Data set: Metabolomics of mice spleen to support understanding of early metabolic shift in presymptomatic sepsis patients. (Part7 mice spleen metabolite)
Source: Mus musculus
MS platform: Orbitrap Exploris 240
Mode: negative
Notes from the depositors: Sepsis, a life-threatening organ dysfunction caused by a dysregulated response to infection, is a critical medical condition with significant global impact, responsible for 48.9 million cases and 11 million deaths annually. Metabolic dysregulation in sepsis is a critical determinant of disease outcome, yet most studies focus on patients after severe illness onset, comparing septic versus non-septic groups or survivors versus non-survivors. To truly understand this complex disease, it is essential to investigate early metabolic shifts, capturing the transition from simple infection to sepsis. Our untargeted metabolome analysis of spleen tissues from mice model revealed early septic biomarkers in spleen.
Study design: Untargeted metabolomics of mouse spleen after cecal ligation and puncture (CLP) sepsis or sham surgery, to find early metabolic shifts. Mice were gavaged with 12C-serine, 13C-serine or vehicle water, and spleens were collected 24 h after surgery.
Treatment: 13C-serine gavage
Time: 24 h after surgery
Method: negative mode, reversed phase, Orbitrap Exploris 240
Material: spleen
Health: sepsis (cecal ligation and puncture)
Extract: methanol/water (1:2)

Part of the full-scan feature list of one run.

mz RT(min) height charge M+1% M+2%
399.273 6.52 2.0e5 - - -
399.115 6.52 1.6e5 - - -
448.242 6.52 1.6e5 1 19 -
550.325 6.52 1.5e5 - - -
388.005 6.52 1.5e5 - - -
507.319 6.52 1.3e5 - - -
431.251 6.52 1.3e5 - - -
790.885 6.52 1.1e5 2 106 -
348.118 6.52 1.0e5 - - -
300.099 6.52 9.7e4 - - -
362.057 6.52 9.7e4 - - -
390.002 6.52 9.0e4 - - -
444.228 6.52 6.5e4 - - -
379.109 6.52 6.5e4 - - -
299.117 6.52 6.2e4 - - -
398.034 6.53 5.4e5 1 23 38
377.133 6.53 4.7e5 1 20 -
363.065 6.53 3.8e5 1 14 37
443.251 6.53 3.6e5 - - -
626.205 6.53 3.4e5 - - -
331.128 6.53 3.0e5 - - -
230.997 6.53 2.8e5 - - -
564.341 6.53 2.8e5 - - -
616.177 6.53 2.7e5 - - -
353.036 6.53 2.2e5 - - -
608.368 6.53 2.0e5 1 37 -
651.303 6.53 1.9e5 2 64 -
580.200 6.53 1.8e5 - - -
404.068 6.53 1.7e5 - - -
878.118 6.53 1.5e5 3 151 -
389.013 6.53 1.4e5 - - -
722.831 6.53 1.3e5 2 100 -
431.053 6.53 1.2e5 - - -
508.995 6.53 1.1e5 - - -
816.427 6.53 1.1e5 - - -
358.198 6.53 9.9e4 - - -
550.252 6.53 8.9e4 1 37 -
406.067 6.53 8.2e4 - - -
355.033 6.53 7.0e4 - - -
391.009 6.53 6.8e4 - - -
393.099 6.53 6.1e4 - - -
916.460 6.54 3.7e5 3 147 -
760.426 6.54 1.8e5 1 39 -
440.035 6.54 1.5e5 - - -
409.105 6.54 1.3e5 - - -
378.203 6.54 1.1e5 - - -
188.093 6.54 1.1e5 - - -
785.898 6.54 9.5e4 2 81 -
528.230 6.54 8.9e4 - - -
430.006 6.54 8.5e4 - - -
414.236 6.54 8.0e4 - - -
406.197 6.54 7.6e4 - - -
316.152 6.54 7.5e4 - - -
598.235 6.54 6.3e4 - - -
343.199 6.56 4.7e5 1 14 -
483.237 6.56 1.0e5 - - -
457.192 6.56 9.6e4 - - -
470.298 6.56 7.9e4 - - -
867.923 6.57 1.9e5 1 54 -
573.764 6.57 1.6e5 - - -
639.809 6.57 1.0e5 2 47 -
345.157 6.57 9.6e4 - - -
594.352 6.57 9.1e4 - - -
501.219 6.57 8.3e4 - - -
366.180 6.58 2.7e5 - - -
833.956 6.58 2.1e5 2 75 -
447.074 6.58 1.9e5 - - -
389.186 6.58 1.1e5 - - -
402.076 6.58 1.0e5 - - -
370.138 6.58 8.9e4 - - -
430.181 6.58 7.5e4 - - -
368.177 6.58 7.5e4 - - -
571.314 6.59 5.1e5 - - -
654.335 6.59 4.2e5 2 63 -
574.383 6.59 3.8e5 1 35 -
316.188 6.59 3.3e5 1 18 -
538.245 6.59 3.1e5 2 57 -
427.060 6.59 2.1e5 - - -
546.330 6.59 2.1e5 - - -
472.058 6.59 2.1e5 1 27 -
395.123 6.59 1.8e5 - - -
334.177 6.59 1.8e5 - - -
441.129 6.59 1.8e5 - - -
462.029 6.59 1.2e5 - - -
417.031 6.59 1.0e5 - - -
963.453 6.59 7.1e4 - - -
576.239 6.60 4.7e5 - - -
375.171 6.60 4.4e5 - - -
343.096 6.60 4.1e5 - - -
357.164 6.60 3.5e5 1 19 -
187.007 6.60 3.5e5 - - -
311.159 6.60 3.3e5 - - -
456.295 6.60 2.9e5 - - -
645.811 6.60 2.7e5 2 67 -
672.363 6.60 2.5e5 - - -
544.372 6.60 2.4e5 - - -
624.226 6.60 2.3e5 - - -
333.068 6.60 1.9e5 - - -
403.201 6.60 1.9e5 1 19 -
369.044 6.60 1.7e5 - - -
